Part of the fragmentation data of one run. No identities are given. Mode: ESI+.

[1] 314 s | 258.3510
104.0068,68
155.0572,68
178.9335,76
183.1150,66
194.0115,46
213.1648,90
216.9433,70
219.0944,58
239.0702,63
240.2746,80
243.1236,63
256.2611,100
256.2964,68

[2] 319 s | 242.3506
143.9962,86
158.9590,78
161.1335,80
171.0304,66
189.0235,69
198.1138,88
199.9946,76
200.0987,95
203.0394,68
239.1474,66
240.2347,100

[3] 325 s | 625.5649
120.9877,72
158.9619,64
243.1244,77
330.8720,66
375.1804,72
381.0924,67
413.7984,70
414.9406,75
465.2680,63
474.1858,97
503.2083,69
547.1546,63
551.2999,64
555.0859,72
562.1539,66
565.2236,78
568.1849,100
584.8030,80

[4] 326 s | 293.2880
143.1219,30
149.0190,28
160.1329,100
201.0914,29
211.1024,38
217.1290,47
227.1308,31
229.9915,30
235.2047,42
247.1339,30
247.2369,28
248.1296,38
261.1333,39
269.1321,30
272.1336,35
275.9875,31
283.1256,36
291.1167,50

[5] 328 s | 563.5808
111.1363,5
119.0610,5
215.1109,4
217.9568,4
226.9569,5
281.3485,5
284.2965,5
288.9348,5
293.0599,4
293.2093,100
294.2140,22
295.2163,11
307.2740,4
319.1722,4
334.0690,5
407.2886,6
549.2709,4
561.3910,5

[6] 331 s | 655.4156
292.1673,38
293.2089,55
494.2345,38
510.2194,41
512.1223,41
520.1912,42
523.1959,65
533.2126,56
539.2280,63
540.2365,100
541.2477,45
554.2137,45
565.9552,42
568.2318,53
569.2307,66
570.2347,50
613.2048,45
613.8553,40

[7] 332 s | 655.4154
502.1044,38
507.2581,34
523.1987,79
524.1989,46
524.2465,74
533.2154,57
539.2322,45
540.2562,65
551.2197,38
553.2097,48
554.2070,99
568.2285,100
569.2363,41
570.2350,33
595.2198,37
609.3340,36
611.2412,35
653.3370,35

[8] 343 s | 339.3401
209.1534,27
210.8551,28
214.9369,29
249.2292,29
273.8447,30
279.1947,28
284.2073,38
293.2276,20
300.1429,38
302.1732,27
305.0786,31
323.2532,30
337.1196,23
337.1955,100
337.2786,28
337.4175,34

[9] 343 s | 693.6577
234.9163,71
238.9313,84
244.0018,88
377.1744,77
377.8858,70
427.2411,82
464.2719,73
474.3105,75
488.8809,77
568.3597,70
587.8152,68
608.2163,68
613.4141,71
617.2292,100
622.8128,68
624.7907,68
647.8677,82
691.1439,82

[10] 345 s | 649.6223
60.0746,39
166.0826,30
193.1591,34
226.9557,33
336.8692,42
366.9692,37
375.9039,42
411.9857,35
415.2554,33
443.2129,30
445.8432,39
445.9566,35
465.2264,33
557.1962,32
624.2432,34
631.3473,42
646.2931,34
647.4277,100

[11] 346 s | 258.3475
73.0864,39
143.9977,38
174.9970,36
195.0999,39
197.9785,38
198.1129,35
202.9167,41
211.1211,36
216.1375,43
219.0951,39
221.2188,36
235.0901,32
256.3009,100

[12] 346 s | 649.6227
158.9631,59
324.8974,63
335.9243,56
339.2548,100
345.9760,63
346.1499,60
409.2405,55
517.8180,63
552.2435,54
564.0046,62
574.2617,59
607.0491,58
607.1128,54
615.4560,65
628.8008,56
643.3784,74
647.4299,86
647.8475,58

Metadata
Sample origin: Cyanobacteria
MS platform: maXis
Study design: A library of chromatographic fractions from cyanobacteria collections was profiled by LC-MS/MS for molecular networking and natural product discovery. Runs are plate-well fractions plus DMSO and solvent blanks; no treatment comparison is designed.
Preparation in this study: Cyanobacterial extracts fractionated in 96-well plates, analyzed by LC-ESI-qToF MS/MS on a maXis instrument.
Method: LC-ESI-qToF MS/MS, maXis
Study: Cyanobacteria
MassIVE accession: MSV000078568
